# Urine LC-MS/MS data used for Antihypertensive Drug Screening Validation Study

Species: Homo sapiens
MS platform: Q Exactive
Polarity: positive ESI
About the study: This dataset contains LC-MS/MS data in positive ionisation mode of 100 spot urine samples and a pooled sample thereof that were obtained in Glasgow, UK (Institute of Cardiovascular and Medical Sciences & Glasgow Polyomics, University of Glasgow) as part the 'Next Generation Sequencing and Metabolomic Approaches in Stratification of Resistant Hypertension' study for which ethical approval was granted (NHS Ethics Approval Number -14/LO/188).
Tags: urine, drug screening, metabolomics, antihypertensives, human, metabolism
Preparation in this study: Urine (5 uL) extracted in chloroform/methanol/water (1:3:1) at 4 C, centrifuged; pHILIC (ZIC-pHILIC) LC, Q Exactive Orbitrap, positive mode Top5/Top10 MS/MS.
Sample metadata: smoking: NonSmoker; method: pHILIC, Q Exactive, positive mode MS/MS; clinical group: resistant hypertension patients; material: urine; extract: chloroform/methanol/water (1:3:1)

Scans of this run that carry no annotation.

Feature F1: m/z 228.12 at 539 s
MAJOR: 114.0657, 115.0695. MODERATE: 115.0625.

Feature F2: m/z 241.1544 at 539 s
MAJOR: 241.1534, 58.0653. MODERATE: 84.0811, 70.0652. MINOR: 196.0965, 128.1069, 98.0961, 168.1011, 144.1013.

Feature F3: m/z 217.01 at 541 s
MAJOR: 193.9980, 62.9294. MODERATE: 217.0136, 122.9616, 123.9818. MINOR: 112.0499.

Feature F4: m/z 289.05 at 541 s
MAJOR: 193.9983, 289.0479, 62.9290. MODERATE: 122.9618, 217.0138, 123.9820, 114.0658, 112.0499. MINOR: 175.9861.

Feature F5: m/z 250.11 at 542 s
MAJOR: 136.0484, 137.0526. MODERATE: 114.0657.

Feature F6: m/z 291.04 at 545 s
MAJOR: 195.9970, 291.0437, 64.9275. MODERATE: 124.9592, 219.0133, 125.9802, 154.0470, 112.0498.

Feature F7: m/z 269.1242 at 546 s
MAJOR: 114.0657, 110.0718, 156.0761. MODERATE: 83.0600, 72.0445, 93.0445, 269.1248, 138.0557, 229.1535. MINOR: 115.0694, 223.1196.

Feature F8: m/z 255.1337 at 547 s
MAJOR: 175.1227, 148.1123, 84.0810. MODERATE: 94.0651, 134.0962, 158.0963, 132.0808, 133.0884, 82.0652, 176.1074, 120.0802, 56.0498, 67.0544, 80.0491, 106.0650, 146.0954, 143.0732, 118.0653, 123.0560, 163.1228. MINOR: 197.1290.

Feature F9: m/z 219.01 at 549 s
MAJOR: 195.9969, 64.9275. MODERATE: 219.0131, 124.9592, 84.0445, 125.9802, 130.0506.

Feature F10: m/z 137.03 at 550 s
MAJOR: 55.0184, 73.0283. MODERATE: 65.0059, 119.0164.

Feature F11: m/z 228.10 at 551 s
MAJOR: 114.0657, 115.0694. MODERATE: 115.0624. MINOR: 86.0711, 110.0718.

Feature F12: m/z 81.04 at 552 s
MAJOR: 54.0343, 53.9977.

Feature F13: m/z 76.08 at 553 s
MAJOR: 58.0655, 59.0730.

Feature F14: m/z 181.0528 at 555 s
MAJOR: 69.0335. MODERATE: 99.0438, 163.0416, 145.0327, 81.0339, 87.0264, 115.0214, 82.0413, 53.0389, 127.0220, 103.0218. MINOR: 65.0386, 71.0492.

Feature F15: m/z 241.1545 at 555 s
MAJOR: 241.1532, 58.0656. MODERATE: 84.0810, 70.0651. MINOR: 196.0961, 128.1073, 98.0960, 168.1009.

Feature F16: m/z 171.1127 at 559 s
MAJOR: 125.1077, 171.1134, 84.0445. MODERATE: 130.0501, 108.0805, 57.0574, 84.0810, 125.0708. MINOR: 81.0446, 72.0446, 56.0498.

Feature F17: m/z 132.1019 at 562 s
MAJOR: 132.1026, 58.0656, 59.0732. MINOR: 114.0911, 86.0960.

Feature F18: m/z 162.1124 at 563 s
MAJOR: 162.1119, 118.0861, 100.0756. MODERATE: 102.0550, 88.0394, 84.0811, 58.0653, 103.0626, 84.0446, 118.0656, 126.0556, 144.0647, 91.0545, 76.0390, 119.0165, 59.0730, 56.0498, 60.0809, 116.0699, 86.0596, 116.0497, 85.0516. MINOR: 98.0601, 120.0652.

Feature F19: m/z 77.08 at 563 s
MAJOR: 59.0689, 60.0767, 77.0789. MODERATE: 60.0701.

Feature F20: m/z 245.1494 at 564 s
MAJOR: 245.1484, 70.0650. MODERATE: 58.0652, 100.0755, 60.0811, 114.0554. MINOR: 140.0710, 59.0732.

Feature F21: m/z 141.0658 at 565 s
MAJOR: 81.0448, 123.0549, 95.0602. MODERATE: 141.0650, 68.0499, 97.0475.

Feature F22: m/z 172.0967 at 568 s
MAJOR: 114.0553, 68.0498, 84.0445. MODERATE: 130.0501, 172.0965. MINOR: 126.1108.

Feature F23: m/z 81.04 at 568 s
MAJOR: 54.0343, 53.9978.

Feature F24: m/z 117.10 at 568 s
MAJOR: 76.0759, 58.0655, 59.0730.

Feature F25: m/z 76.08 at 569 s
MAJOR: 58.0655, 59.0730.

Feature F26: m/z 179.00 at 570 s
MAJOR: 119.9917, 104.9683, 156.0076, 90.9163. MODERATE: 122.9786, 102.9527, 100.9364, 58.0653, 160.9940, 136.9940, 130.9466, 151.9806.

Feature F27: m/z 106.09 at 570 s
MAJOR: 58.0656. MODERATE: 89.0834, 88.0754.

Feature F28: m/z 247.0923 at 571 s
MAJOR: 247.0930, 90.0550. MODERATE: 111.0554, 97.0287, 157.0609, 85.0280, 115.0391, 71.0130, 70.0291, 88.0394, 114.0657. MINOR: 86.0960, 115.0694, 87.0549, 201.1237, 133.0611, 69.0335, 57.0337, 74.0233, 124.0867.

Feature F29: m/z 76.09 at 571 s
MAJOR: 58.0655, 59.0730.

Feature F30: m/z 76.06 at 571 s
MAJOR: 58.0655, 59.0730.

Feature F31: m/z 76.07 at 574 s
MAJOR: 58.0655, 59.0730.

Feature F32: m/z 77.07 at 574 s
MAJOR: 59.0688, 60.0766.

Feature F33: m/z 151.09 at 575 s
MAJOR: 76.0759, 58.0655, 59.0731.

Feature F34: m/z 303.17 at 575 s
MAJOR: 70.0650, 115.0870. MODERATE: 84.0445, 130.0502, 172.0599, 189.0854, 97.0757, 114.0656.

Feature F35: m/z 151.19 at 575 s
MAJOR: 76.0759, 58.0655. MODERATE: 59.0734.

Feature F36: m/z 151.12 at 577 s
MAJOR: 76.0759, 58.0655, 59.0730.

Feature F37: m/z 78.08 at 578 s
MAJOR: 58.0652, 59.0732, 78.0793. MODERATE: 60.0723, 61.0797, 60.0656.

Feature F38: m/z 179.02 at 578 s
MAJOR: 119.9917, 104.9682, 90.9162. MODERATE: 102.9525, 122.9785, 156.0075, 160.9939, 100.9366, 136.9938, 106.9471, 58.0653, 130.9463. MINOR: 151.9805.

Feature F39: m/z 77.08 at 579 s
MAJOR: 59.0688, 60.0766, 77.0788.

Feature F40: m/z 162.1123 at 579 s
MAJOR: 118.0860, 162.1118, 100.0755. MODERATE: 88.0394, 103.0625, 58.0652, 126.0554, 144.0652, 59.0732. MINOR: 85.0522.
